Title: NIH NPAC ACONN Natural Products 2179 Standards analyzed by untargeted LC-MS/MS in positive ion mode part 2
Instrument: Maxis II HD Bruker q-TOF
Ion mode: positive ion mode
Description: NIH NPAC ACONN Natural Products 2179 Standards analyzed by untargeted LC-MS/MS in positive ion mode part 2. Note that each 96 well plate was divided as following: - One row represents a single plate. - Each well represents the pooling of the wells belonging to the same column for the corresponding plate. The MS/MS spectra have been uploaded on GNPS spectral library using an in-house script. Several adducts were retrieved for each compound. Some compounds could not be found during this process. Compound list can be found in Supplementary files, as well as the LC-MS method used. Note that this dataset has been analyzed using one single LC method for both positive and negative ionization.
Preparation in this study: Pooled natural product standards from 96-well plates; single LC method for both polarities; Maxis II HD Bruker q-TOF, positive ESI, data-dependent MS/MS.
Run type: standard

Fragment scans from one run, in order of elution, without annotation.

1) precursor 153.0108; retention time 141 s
m/z,intensità
74.980,84
78.993,286
79.019,141
88.992,178
90.977,158
97.008,999
101.017,79
104.993,93
105.999,64
109.010,179
110.018,251
115.022,127
122.967,84
123.009,343
132.016,61
140.980,232
141.015,293
150.969,71

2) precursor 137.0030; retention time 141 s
m/z,intensità
76.997,75
77.987,125
86.003,207
86.894,30
86.992,999
87.999,72
94.971,33
95.009,764
95.032,33
95.998,589
96.998,33
102.949,31
104.015,378
107.993,36
108.009,59
116.007,153
117.005,28
125.012,28

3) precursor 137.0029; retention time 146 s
m/z,intensità
76.998,97
77.988,179
86.001,102
86.992,759
87.929,38
88.006,31
95.009,999
95.046,25
96.000,702
97.004,59
100.991,25
102.956,35
104.015,487
105.003,29
108.015,27
116.007,79
125.012,51
126.009,22

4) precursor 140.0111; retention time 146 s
m/z,intensità
78.960,103
78.997,644
79.019,126
80.984,49
88.992,75
93.945,70
97.008,999
99.002,450
111.999,63
118.018,82
122.972,60
122.986,117
124.967,260
125.001,133
136.927,70

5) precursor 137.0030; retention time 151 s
m/z,intensità
74.976,78
77.975,48
77.987,150
85.960,57
86.003,309
86.972,122
86.992,999
87.929,107
87.983,47
87.999,50
95.009,999
95.999,820
99.006,120
104.014,300
108.010,84
116.006,188
118.949,54
125.010,176

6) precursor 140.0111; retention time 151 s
m/z,intensità
78.996,679
84.065,101
88.991,233
89.987,238
90.967,71
90.993,232
97.009,871
99.004,999
109.013,103
110.010,506
117.015,158
119.012,207
121.951,112
122.953,188
122.971,237
124.968,348
125.953,54
127.951,67

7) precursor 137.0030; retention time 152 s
m/z,intensità
69.986,38
77.963,32
77.987,233
79.984,30
86.003,174
86.992,724
87.928,48
87.994,115
89.998,34
95.010,686
95.999,999
97.004,101
99.006,34
102.953,46
104.014,373
108.011,61
111.004,32
116.006,72

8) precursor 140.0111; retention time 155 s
m/z,intensità
78.995,128
80.995,286
88.993,192
90.990,122
91.920,131
93.943,115
95.944,142
97.007,999
97.097,115
99.003,718
106.951,123
110.012,215
110.994,155
117.023,236
118.015,215
124.966,537
124.999,628
125.970,169

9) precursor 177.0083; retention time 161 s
m/z,intensità
76.999,102
86.002,394
86.995,141
88.000,76
95.009,999
96.005,314
97.001,176
104.015,700
105.011,126
108.996,64
116.006,160
117.005,198
118.001,108
119.992,56
125.013,204
126.009,156
146.007,128
147.007,106

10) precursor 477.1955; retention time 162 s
m/z,intensità
98.975,296
116.987,310
119.085,162
133.106,112
135.117,116
152.989,103
163.150,141
173.134,206
175.147,114
176.993,630
178.989,142
191.147,139
195.001,999
213.008,190
237.010,442
297.036,144
399.176,122
408.178,635

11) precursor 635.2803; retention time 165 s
m/z,intensità
73.027,97
147.118,126
161.134,158
203.023,134
203.181,110
219.020,214
237.028,432
279.039,148
287.048,107
305.052,101
425.098,824
426.098,125
467.111,368
482.239,168
528.495,112
557.268,999
557.769,425
558.268,189

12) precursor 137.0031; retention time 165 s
m/z,intensità
69.986,56
76.996,46
77.987,209
85.968,48
86.002,385
86.991,800
94.917,62
95.009,999
95.999,571
97.001,53
98.007,51
104.014,500
105.011,50
108.009,75
109.001,78
116.007,301
120.960,64
125.010,107

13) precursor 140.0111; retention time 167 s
m/z,intensità
78.993,234
80.009,88
80.992,492
88.989,208
90.989,141
97.009,751
99.004,999
110.010,464
118.997,179
119.014,334
120.980,77
124.967,642
125.003,144
125.973,55
126.973,57
129.968,96

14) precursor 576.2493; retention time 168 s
m/z,intensità
95.084,246
121.105,364
137.023,196
147.119,266
173.092,283
191.146,233
203.023,240
217.008,439
237.030,929
255.038,245
275.038,200
279.040,260
327.228,287
425.097,810
426.107,372
441.336,272
467.109,751
498.236,999

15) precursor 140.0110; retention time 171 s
m/z,intensità
88.990,155
97.004,356
99.005,999
102.015,94
108.952,107
109.957,76
109.977,72
110.010,98
111.004,125
118.014,111
119.012,98
124.961,86
124.998,174
125.975,145

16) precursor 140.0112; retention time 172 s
m/z,intensità
76.962,87
80.989,99
90.988,112
97.007,999
99.004,819
106.013,156
108.996,103
115.007,140
117.013,89
122.984,103
124.960,334
125.973,264

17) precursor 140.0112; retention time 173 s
m/z,intensità
78.982,65
78.998,276
80.024,76
80.994,182
87.995,92
88.992,200
93.977,123
97.006,659
99.003,999
104.959,77
108.998,84
117.013,113
120.980,60
124.964,222
124.988,75
125.955,65
127.958,62
134.963,62

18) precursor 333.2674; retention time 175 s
m/z,intensità
79.052,293
81.068,909
91.054,237
93.073,260
95.086,676
105.069,215
107.086,498
109.103,405
119.085,160
121.103,179
134.960,339
135.119,320
152.966,215
161.891,289
179.146,172
216.081,157
261.226,577
279.233,999

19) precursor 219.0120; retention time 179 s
m/z,intensità
78.993,83
97.009,93
109.103,63
110.985,55
119.054,52
125.971,73
140.999,269
143.928,54
143.986,409
147.116,96
158.956,100
159.010,999
160.949,56
161.004,65
163.993,74
168.954,77
201.001,63
219.012,135

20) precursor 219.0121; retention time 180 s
m/z,intensità
89.941,42
90.950,137
97.008,75
99.004,133
122.989,145
132.937,45
134.958,38
140.997,263
142.102,48
143.932,62
143.984,492
158.955,120
159.009,999
161.992,49
163.988,48
200.998,84
204.136,47
219.015,121

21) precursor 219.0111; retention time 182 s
m/z,intensità
97.006,41
97.025,74
107.963,77
108.990,50
119.082,47
126.959,55
127.974,50
140.999,207
143.926,38
143.985,239
157.006,50
158.958,102
159.008,999
161.006,48
175.963,60
200.998,78
203.933,50
219.013,62

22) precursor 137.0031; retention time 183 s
m/z,intensità
74.012,35
76.997,47
77.987,215
79.018,33
86.003,201
86.992,906
88.992,31
95.009,999
95.999,931
96.992,50
100.004,33
101.999,32
104.015,528
107.992,51
108.010,62
113.027,36
116.008,221
125.010,34

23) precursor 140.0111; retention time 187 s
m/z,intensità
70.977,137
78.996,83
80.993,701
88.991,156
96.000,117
97.008,999
98.984,112
99.005,967
101.998,152
105.968,166
115.016,114
115.038,101
116.092,159
118.003,127
118.992,162
124.967,96
125.004,88
125.971,178

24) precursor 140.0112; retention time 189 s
m/z,intensità
79.017,219
80.992,167
88.991,116
97.006,999
99.004,822
105.015,85
108.969,93
110.008,111
110.991,112
116.996,358
117.016,212
120.982,106
124.975,105
125.004,120
125.972,88
127.950,294
127.989,86
137.947,131

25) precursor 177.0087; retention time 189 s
m/z,intensità
77.000,39
77.995,91
78.990,41
86.003,373
86.997,206
87.996,70
95.010,999
96.007,326
97.004,130
104.015,474
105.013,137
108.995,88
116.007,291
117.006,151
118.000,116
125.012,162
126.011,80
147.007,118

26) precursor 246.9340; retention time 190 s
m/z,intensità
90.902,91
108.913,110
109.980,91
125.003,145
125.973,94
126.926,158
140.994,93
143.012,464
143.984,360
153.896,358
159.007,999
168.918,218
168.992,150
171.906,527
186.929,854
187.003,684
189.914,177
204.939,68

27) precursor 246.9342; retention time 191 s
m/z,intensità
90.901,78
99.003,63
125.002,131
125.980,52
140.996,119
141.983,42
143.014,685
143.984,527
153.895,485
159.008,999
168.918,325
168.992,314
171.904,546
177.017,46
186.928,664
187.005,647
189.917,133
204.940,53

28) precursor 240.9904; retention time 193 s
m/z,intensità
84.959,999
88.938,48
102.971,280
104.977,113
112.965,40
120.902,38
120.984,120
121.993,181
127.051,47
134.986,40
144.913,50
162.969,191
165.961,116
167.955,41
180.990,324
198.971,57
198.994,185
212.107,48

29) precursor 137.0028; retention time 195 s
m/z,intensità
76.945,73
76.995,68
77.987,548
79.021,79
86.004,341
86.992,948
87.997,116
95.009,999
95.998,807
96.985,77
97.001,137
99.004,134
104.015,246
107.000,71
107.998,89
116.006,132
118.948,110
125.011,170

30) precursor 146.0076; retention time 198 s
m/z,intensità
71.956,180
77.985,517
86.003,305
86.994,498
87.998,315
95.008,999
95.997,586
97.004,238
100.945,181
104.016,835
108.936,256
116.007,615
116.908,225
118.959,199
134.919,303
136.920,209
136.953,203
139.943,211

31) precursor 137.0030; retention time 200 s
m/z,intensità
69.988,37
74.012,59
76.999,82
77.982,134
86.003,550
86.992,651
87.999,114
94.985,58
95.010,999
95.976,33
95.998,909
97.006,60
99.003,39
102.951,44
104.016,478
107.988,35
116.006,286
125.011,114

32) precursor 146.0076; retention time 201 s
m/z,intensità
70.955,136
86.002,752
86.994,680
88.916,177
89.913,247
90.945,731
95.009,999
95.976,197
100.950,232
104.015,954
106.980,132
116.007,580
118.992,251
122.871,235
126.018,384
134.920,797
136.915,385
136.937,185

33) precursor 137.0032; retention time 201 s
m/z,intensità
77.000,61
77.987,152
86.002,150
86.993,742
87.928,111
87.989,64
95.009,999
95.035,28
95.999,732
98.003,34
99.113,33
100.981,30
104.015,527
105.938,27
107.002,70
108.010,29
116.006,102
120.964,36

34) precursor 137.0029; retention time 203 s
m/z,intensità
74.935,39
76.997,109
77.987,162
78.993,42
86.003,270
86.993,661
87.926,32
94.977,43
95.009,999
95.966,71
96.000,621
97.002,144
102.950,44
103.993,42
104.014,486
116.007,129
120.964,66
125.013,75

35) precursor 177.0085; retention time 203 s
m/z,intensità
86.003,259
86.996,178
87.997,64
91.053,85
95.009,999
96.005,257
97.004,102
104.015,659
105.014,157
107.001,65
107.999,56
108.994,132
116.007,121
117.004,177
117.998,103
125.011,153
126.007,98
147.009,119

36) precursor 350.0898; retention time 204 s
m/z,intensità
79.020,676
134.980,940
143.085,237
152.990,999
162.975,598
171.001,364
179.087,300
180.984,816
193.102,316
194.104,251
198.082,250
198.996,458
206.110,339
207.086,274
219.121,316
233.137,347
240.987,416
321.084,246

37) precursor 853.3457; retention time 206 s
m/z,intensità
219.101,60
225.134,41
263.143,46
277.159,43
307.167,43
309.147,58
335.163,81
337.146,82
337.179,44
363.161,40
365.133,40
381.170,76
397.167,72
399.184,68
409.162,165
410.168,49
427.176,999
428.181,219

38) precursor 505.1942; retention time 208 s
m/z,intensità
79.020,241
173.097,174
195.118,156
207.070,156
207.116,106
219.106,134
220.122,97
235.114,94
235.146,100
365.141,106
381.170,188
399.179,194
409.165,285
410.168,122
427.177,999
427.212,613
428.183,161
428.210,163

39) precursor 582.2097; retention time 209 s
m/z,intensità
176.990,48
205.051,999
206.052,76
233.031,45
297.032,55
310.099,38
425.197,902
426.201,214
427.206,40
481.159,56
499.166,192
517.178,799
518.179,152
519.178,59
541.171,60
559.170,429
560.174,159
577.187,125

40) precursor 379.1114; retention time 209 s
m/z,intensità
79.019,99
98.975,277
107.051,88
116.988,389
134.997,171
135.045,82
149.022,93
153.009,325
158.023,82
176.991,354
195.001,400
205.024,80
205.051,999
206.055,150
213.010,265
255.004,250
285.026,93
297.035,118

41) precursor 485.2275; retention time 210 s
m/z,intensità
73.064,123
83.047,43
115.076,235
142.066,48
149.097,48
177.054,43
205.051,676
206.055,108
210.055,107
228.065,77
384.146,129
401.118,45
401.171,999
402.160,600
403.161,122
407.184,59
425.194,281
426.203,53

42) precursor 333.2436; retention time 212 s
m/z,intensità
79.019,71
111.080,59
152.969,60
153.002,74
155.981,50
160.887,50
161.132,65
162.894,81
167.143,60
169.189,106
176.913,54
194.917,63
197.048,56
205.048,60
217.989,64
255.128,72
304.087,53
333.241,999

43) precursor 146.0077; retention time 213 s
m/z,intensità
71.925,281
72.936,157
86.001,444
86.992,371
90.949,204
95.008,999
95.950,122
95.998,581
96.997,355
100.945,154
104.016,312
115.977,226
116.007,197
118.981,127
124.934,111
125.013,142
134.919,116
138.980,203

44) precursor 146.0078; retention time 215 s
m/z,intensità
72.935,152
86.993,222
90.002,61
90.947,156
91.961,148
95.010,999
96.002,248
104.014,982
107.017,82
107.960,87
108.960,89
116.908,80
116.998,110
118.927,117
121.915,70
128.953,43
134.977,99
136.935,54

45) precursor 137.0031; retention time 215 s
m/z,intensità
76.992,47
77.987,411
86.003,307
86.992,997
87.930,64
87.996,63
92.932,48
95.010,999
95.999,693
98.099,55
99.005,59
102.001,36
104.014,581
108.010,59
109.007,33
116.003,37
116.994,40
120.042,62

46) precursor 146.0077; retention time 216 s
m/z,intensità
72.937,230
87.078,87
87.906,163
90.946,133
95.009,999
95.999,592
100.073,100
104.015,358
116.009,217
118.905,59
118.922,85
118.954,104
125.012,88
126.967,64
134.924,66
136.911,149

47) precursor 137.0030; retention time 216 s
m/z,intensità
76.998,82
77.986,232
78.993,50
82.986,33
86.002,206
86.992,600
87.021,35
94.937,48
95.010,999
95.999,530
96.866,37
97.000,79
98.014,41
102.952,35
104.014,408
105.003,69
116.006,102
126.011,39

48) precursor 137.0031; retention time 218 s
m/z,intensità
74.978,46
76.998,72
77.986,117
86.004,168
86.065,36
86.991,855
87.928,55
88.001,36
95.010,999
95.999,890
97.006,153
100.984,50
104.016,430
105.010,48
108.014,34
109.989,106
116.008,45
125.010,166

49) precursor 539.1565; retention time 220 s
m/z,intensità
134.980,415
152.990,545
154.988,104
171.001,281
172.942,52
177.095,58
190.952,47
214.936,101
232.946,233
250.955,457
252.957,54
341.129,48
383.123,195
401.134,999
419.144,143
461.136,238
462.153,51
499.253,50

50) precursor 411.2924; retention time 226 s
m/z,intensità
91.054,86
105.071,63
107.083,61
108.090,63
109.066,195
109.103,70
119.087,93
121.102,81
137.061,999
138.062,96
145.095,63
163.075,64
175.079,67
177.092,487
186.050,67
201.162,72
203.100,67
411.298,84

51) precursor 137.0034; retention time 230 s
m/z,intensità
77.005,90
77.988,328
78.988,181
86.008,247
86.893,105
86.992,638
87.930,76
88.001,263
88.989,83
91.968,82
91.986,168
95.007,914
95.999,999
99.008,77
104.014,574
110.098,75
116.004,422
125.013,114

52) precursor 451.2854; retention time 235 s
m/z,intensità
83.048,51
89.059,73
101.095,23
111.043,103
127.071,33
145.123,68
155.071,341
157.083,39
163.133,112
166.104,20
173.084,40
217.106,155
237.128,43
255.156,67
273.168,30
317.195,174
319.199,20
451.283,999

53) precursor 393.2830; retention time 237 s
m/z,intensità
81.069,315
107.087,136
109.063,150
126.157,161
137.061,363
138.065,172
143.085,132
145.106,144
161.060,315
187.075,270
189.093,222
201.092,217
228.106,134
229.122,174
269.150,171
283.164,148
311.192,152
393.280,999

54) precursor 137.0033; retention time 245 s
m/z,intensità
77.983,133
84.065,124
85.996,81
86.991,999
87.927,144
88.001,100
88.932,104
93.939,70
95.010,949
95.999,675
103.995,135
104.014,330
107.011,128
107.989,115
108.982,100
116.005,146

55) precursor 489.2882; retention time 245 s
m/z,intensità
95.047,305
121.099,448
125.023,907
133.101,307
137.034,288
139.041,443
149.026,999
150.030,326
163.145,266
167.036,391
181.052,591
189.092,662
217.087,286
271.189,276
347.179,287
351.130,266
453.170,262
471.276,968

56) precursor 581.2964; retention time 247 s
m/z,intensità
105.033,141
107.086,32
121.100,36
133.101,47
151.113,55
175.112,41
197.026,72
211.007,818
212.008,37
213.012,32
229.017,276
289.054,999
290.053,95
291.049,45
317.120,49
345.107,167
447.212,33
581.301,52

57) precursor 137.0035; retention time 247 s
m/z,intensità
86.001,483
86.991,999
87.928,109
87.990,184
89.082,65
94.941,339
95.009,447
95.999,964
97.002,151
104.015,441
116.006,171
116.993,119
125.012,188

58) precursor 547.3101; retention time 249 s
m/z,intensità
105.034,959
133.103,558
145.102,424
169.086,310
173.098,837
199.038,328
217.052,999
253.051,336
293.153,234
309.110,278
319.131,266
337.142,454
373.144,609
391.156,324
429.205,890
461.231,568
497.268,232
529.299,296

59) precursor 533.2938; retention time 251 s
m/z,intensità
105.033,69
123.118,131
133.102,46
173.060,39
181.013,85
187.039,371
199.023,76
213.057,118
241.049,404
259.062,138
269.047,423
270.049,42
287.059,66
383.185,106
393.117,40
393.170,999
394.176,132
409.167,59

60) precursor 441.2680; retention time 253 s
m/z,intensità
81.068,129
91.052,178
93.071,296
95.088,210
105.070,127
108.095,98
109.103,113
119.086,281
121.103,161
123.116,146
133.101,126
135.117,155
137.060,179
153.055,999
159.118,135
161.133,202
173.098,117
191.105,101

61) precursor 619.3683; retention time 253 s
m/z,intensità
81.068,121
105.035,195
107.087,97
123.117,674
133.102,142
151.113,270
185.059,125
213.059,111
241.050,485
259.059,183
269.046,365
270.051,106
287.129,123
383.185,134
393.168,999
394.162,150
409.164,342
515.272,99

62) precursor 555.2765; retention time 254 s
m/z,intensità
81.067,20
107.090,37
123.118,132
280.031,44
281.039,34
317.080,20
319.081,25
335.082,40
336.096,99
337.103,53
371.228,36
381.168,23
409.144,26
468.193,20
486.201,54
487.210,270
488.207,37
555.274,999

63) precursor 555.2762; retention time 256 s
m/z,intensità
123.117,19
279.026,23
280.035,74
281.042,21
319.060,25
319.096,28
331.061,21
335.090,98
336.095,141
337.102,33
347.089,97
431.147,22
469.195,22
485.195,18
486.201,199
487.209,317
488.214,74
555.272,999

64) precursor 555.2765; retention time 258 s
m/z,intensità
268.033,39
280.037,132
281.040,25
283.264,33
319.095,49
331.054,35
333.066,33
334.083,25
335.088,165
336.099,121
337.101,23
347.085,94
431.140,48
469.199,38
486.203,174
487.210,239
488.212,89
555.273,999

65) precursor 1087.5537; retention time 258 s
m/z,intensità
151.118,82
177.090,49
280.033,103
281.033,48
303.064,47
319.058,50
319.092,66
320.089,64
335.092,84
336.095,146
347.086,100
428.164,62
468.193,88
486.197,143
487.208,285
555.270,999
556.277,369
557.283,82

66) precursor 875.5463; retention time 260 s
m/z,intensità
449.267,999
450.270,238
451.281,100

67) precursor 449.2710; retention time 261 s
m/z,intensità
137.058,16
140.027,9
152.086,12
173.022,63
177.090,12
189.018,11
192.111,10
246.920,9
249.126,11
261.160,8
281.181,13
297.110,13
299.237,67
315.233,14
353.161,13
391.197,17
391.828,21
449.267,999

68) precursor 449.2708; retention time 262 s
m/z,intensità
81.071,72
111.043,104
111.082,61
116.963,79
177.093,180
184.955,57
201.046,64
232.087,113
255.079,77
257.188,88
265.160,61
299.234,82
300.247,52
301.109,188
337.212,57
352.177,63
369.171,89
449.265,999

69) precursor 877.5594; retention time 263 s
m/z,intensità
95.012,71
118.062,56
151.034,78
152.985,59
153.011,64
226.964,57
300.984,63
301.127,76
391.270,54
392.139,57
421.332,62
428.180,73
449.266,792
450.277,999
451.292,371
452.953,69
459.201,80
565.072,65

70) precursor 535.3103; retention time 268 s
m/z,intensità
105.035,168
109.101,72
177.021,67
189.018,116
195.037,61
243.063,46
255.064,269
267.064,258
268.069,117
357.211,68
375.163,102
393.169,999
394.173,162
411.179,251
412.182,53
447.224,58
449.230,49
467.246,88

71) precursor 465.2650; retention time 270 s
m/z,intensità
107.085,17
123.120,18
154.944,18
187.046,28
269.102,37
299.119,19
314.111,20
316.130,35
327.121,27
328.117,52
331.155,39
337.182,103
349.030,19
379.186,53
385.200,26
396.197,97
422.220,26
465.262,999

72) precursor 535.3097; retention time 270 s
m/z,intensità
105.035,148
189.009,84
201.120,68
229.130,51
243.065,96
253.064,51
255.066,289
267.069,215
273.078,87
283.108,46
297.115,68
333.109,46
375.157,160
393.168,999
394.174,173
411.181,379
449.237,62
467.255,72

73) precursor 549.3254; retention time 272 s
m/z,intensità
105.034,278
165.019,107
177.022,50
195.029,74
243.066,136
255.066,219
267.068,52
297.111,62
315.127,50
375.159,116
393.170,999
394.175,214
425.196,568
426.201,107
447.219,53
449.233,43
461.234,49
481.261,109

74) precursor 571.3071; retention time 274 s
m/z,intensità
415.148,183
427.151,145
428.165,33
429.167,36
434.165,48
447.178,118
453.210,33
459.179,148
460.183,39
470.210,178
471.213,87
472.226,58
485.198,31
502.233,198
503.241,177
539.281,186
540.282,62
571.305,999
